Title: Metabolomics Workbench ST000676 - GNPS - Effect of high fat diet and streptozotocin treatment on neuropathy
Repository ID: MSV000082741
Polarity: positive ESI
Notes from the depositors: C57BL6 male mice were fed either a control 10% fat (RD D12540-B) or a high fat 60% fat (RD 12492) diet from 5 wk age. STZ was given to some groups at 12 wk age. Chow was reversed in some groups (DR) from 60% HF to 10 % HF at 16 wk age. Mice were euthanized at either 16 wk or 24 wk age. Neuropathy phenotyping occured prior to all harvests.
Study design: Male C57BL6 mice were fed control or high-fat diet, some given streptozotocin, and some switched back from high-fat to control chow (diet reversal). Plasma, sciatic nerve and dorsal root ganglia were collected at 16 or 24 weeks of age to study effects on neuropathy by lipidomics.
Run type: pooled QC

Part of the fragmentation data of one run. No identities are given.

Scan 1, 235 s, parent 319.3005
(55.0615 2)
(59.0643 2)
(67.0556 4)
(81.0723 8)
(95.0895 11)
(121.1068 2)
(125.0541 5)
(193.1168 5)
(219.2087 3)
(235.2004 3)
(259.1222 3)
(301.2969 6)
(319.2986 100)

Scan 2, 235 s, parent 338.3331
(59.0629 100)
(60.0640 18)
(60.0825 23)
(83.0842 4)
(88.1127 4)
(148.1173 8)
(303.1973 8)
(303.2924 16)
(321.3072 53)

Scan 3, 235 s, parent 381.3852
(60.0847 6)
(102.1283 100)
(103.0890 13)
(103.1256 12)
(103.1345 27)
(133.0845 8)
(149.0237 6)
(185.0964 17)
(260.9534 36)
(336.3309 9)
(349.2880 6)
(363.3303 16)
(364.3271 13)
(381.3809 85)

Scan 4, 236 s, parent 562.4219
(104.1054 1)
(184.0717 1)
(321.0309 4)
(335.1871 3)
(377.0845 6)
(433.1542 21)
(467.3647 1)
(502.3154 1)
(544.4792 1)
(545.2674 14)
(545.2999 5)
(545.4468 2)
(560.6862 2)
(562.4253 100)

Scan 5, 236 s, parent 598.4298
(405.3756 52)
(509.4803 6)
(527.4769 9)
(545.3770 7)
(545.4885 25)
(563.4916 6)
(563.5128 14)
(580.5204 7)
(581.2795 7)
(581.4039 9)
(581.4699 5)
(581.5021 18)
(581.5322 8)
(598.4365 100)

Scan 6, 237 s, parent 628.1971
(207.0319 5)
(223.0635 21)
(266.9983 14)
(281.0509 14)
(297.0827 6)
(341.0192 15)
(355.0693 87)
(371.1006 100)
(429.0885 14)
(445.1204 29)
(593.1561 8)
(611.1727 6)
(628.1940 96)

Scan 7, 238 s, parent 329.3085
(59.0627 6)
(80.9738 6)
(98.9850 100)
(174.9894 42)
(176.9881 21)
(181.0473 7)
(183.0686 7)
(239.2372 19)
(251.0049 15)
(252.9975 54)
(255.1229 6)
(294.2097 9)
(311.2939 79)
(312.3207 33)

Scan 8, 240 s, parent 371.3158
(59.0624 39)
(101.0617 10)
(111.0440 15)
(129.0540 53)
(147.0639 15)
(241.1797 21)
(259.1894 25)
(267.0029 7)
(268.9763 16)
(312.3374 7)
(326.3416 10)
(354.3078 8)
(354.3434 34)
(371.3119 100)

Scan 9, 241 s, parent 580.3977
(119.0851 18)
(301.1408 100)
(302.1431 93)
(413.2710 8)
(429.3039 4)
(562.4916 20)
(563.3748 61)
(580.3979 40)

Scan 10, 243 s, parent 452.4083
(59.0604 6)
(174.1484 14)
(187.1397 4)
(337.2750 4)
(392.1115 14)
(417.3755 100)
(417.4054 13)
(434.3969 5)
(435.3484 5)
(435.3872 70)
(435.4212 13)

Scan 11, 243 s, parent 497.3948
(59.0619 16)
(86.1010 1)
(184.0758 10)
(185.0778 6)
(314.2729 2)
(377.1329 13)
(415.2680 21)
(415.3037 3)
(444.3905 9)
(462.3840 3)
(479.3521 12)
(497.4022 100)

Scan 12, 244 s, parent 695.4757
(219.1741 100)
(580.5388 77)
(622.3973 5)
(678.4517 60)

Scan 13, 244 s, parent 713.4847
(163.1103 15)
(219.1779 19)
(416.1440 3)
(528.2642 32)
(528.2970 3)
(584.3443 6)
(713.4814 100)

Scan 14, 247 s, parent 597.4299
(59.0593 1)
(219.1783 3)
(282.2575 3)
(317.1750 4)
(319.1911 1)
(319.2149 2)
(516.4749 4)
(526.4734 2)
(544.4819 7)
(562.4885 22)
(579.5040 2)
(580.4898 7)
(597.4238 100)

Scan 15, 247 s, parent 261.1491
(98.9747 100)
(99.9770 5)
(139.9958 6)
(140.0079 17)
(141.0054 70)
(143.0482 6)
(158.9921 43)
(159.9971 40)
(200.0637 28)

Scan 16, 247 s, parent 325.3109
(57.0715 26)
(88.1106 30)
(97.0611 47)
(149.0251 100)
(150.0241 90)
(153.1254 20)
(205.0837 69)
(206.0925 23)
(242.1858 25)
(279.1499 80)
(280.1528 48)
(280.1690 93)
(289.2941 82)
(307.2938 75)

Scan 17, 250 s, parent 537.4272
(59.0619 12)
(282.0368 1)
(442.1319 1)
(477.3232 3)
(479.0735 1)
(501.4542 1)
(505.4143 1)
(519.4255 1)
(520.4530 3)
(537.4215 100)

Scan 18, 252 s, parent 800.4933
(149.0224 8)
(184.0713 15)
(279.1584 3)
(391.2892 20)
(392.2891 35)
(393.2922 18)
(782.5634 76)
(800.5015 100)

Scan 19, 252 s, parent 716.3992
(119.0854 11)
(285.1696 5)
(431.2270 13)
(563.2902 8)
(565.3010 33)
(699.3767 83)
(716.4023 100)

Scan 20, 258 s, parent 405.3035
(57.0728 4)
(71.0871 12)
(85.1008 4)
(113.1294 4)
(127.1514 4)
(149.0237 23)
(238.2223 6)
(261.1477 4)
(275.1588 3)
(279.1484 2)
(293.1779 4)
(387.3593 2)
(388.2954 4)
(405.3038 100)

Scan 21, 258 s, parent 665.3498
(119.0848 11)
(133.0639 10)
(235.1468 4)
(237.1622 14)
(279.1260 5)
(307.1120 2)
(411.1795 8)
(413.1995 2)
(429.1938 4)
(441.1964 5)
(531.2672 1)
(545.2599 5)
(603.4408 2)
(665.3492 100)

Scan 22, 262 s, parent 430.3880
(98.0966 1)
(116.1059 1)
(156.1375 3)
(174.1478 11)
(297.2788 11)
(395.2657 1)
(412.3846 2)
(413.3601 1)
(430.3872 100)

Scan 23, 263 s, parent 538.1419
(207.0328 38)
(223.0625 100)
(225.0458 4)
(281.0490 91)
(297.0880 17)
(299.0632 25)
(397.3678 6)
(480.2550 13)
(521.0853 5)
(521.1207 40)

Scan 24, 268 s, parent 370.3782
(59.0629 97)
(88.1129 22)
(255.2323 10)
(302.1491 42)
(309.9117 11)
(312.3197 15)
(312.3292 22)
(324.3236 13)
(324.3416 14)
(325.3255 72)
(325.3475 17)
(335.3193 11)
(353.2703 12)
(353.3429 100)

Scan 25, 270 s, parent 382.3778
(59.0628 30)
(88.1125 6)
(99.0500 2)
(102.1288 15)
(103.1294 5)
(104.0729 12)
(109.1047 4)
(111.1189 4)
(149.0255 2)
(321.9837 3)
(338.0097 7)
(347.3351 13)
(365.3363 5)
(382.3750 100)

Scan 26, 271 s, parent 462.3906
(179.0000 9)
(247.0638 5)
(427.2508 100)
(444.3844 26)
(462.3973 35)

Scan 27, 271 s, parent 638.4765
(301.1407 49)
(453.1228 4)
(509.1856 15)
(565.2467 11)
(621.3096 100)
(638.4739 11)

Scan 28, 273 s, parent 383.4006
(145.1074 2)
(301.1414 57)
(338.3340 6)
(339.0031 2)
(365.3233 3)
(383.3980 100)

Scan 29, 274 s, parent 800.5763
(184.0727 14)
(782.5660 100)
(800.5747 60)

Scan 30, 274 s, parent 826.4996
(184.0733 3)
(377.0943 1)
(390.1697 1)
(391.2834 1)
(419.3210 1)
(433.1498 1)
(436.3474 1)
(489.2095 1)
(489.2466 1)
(608.3391 2)
(808.5818 11)
(823.9496 1)
(826.4995 100)
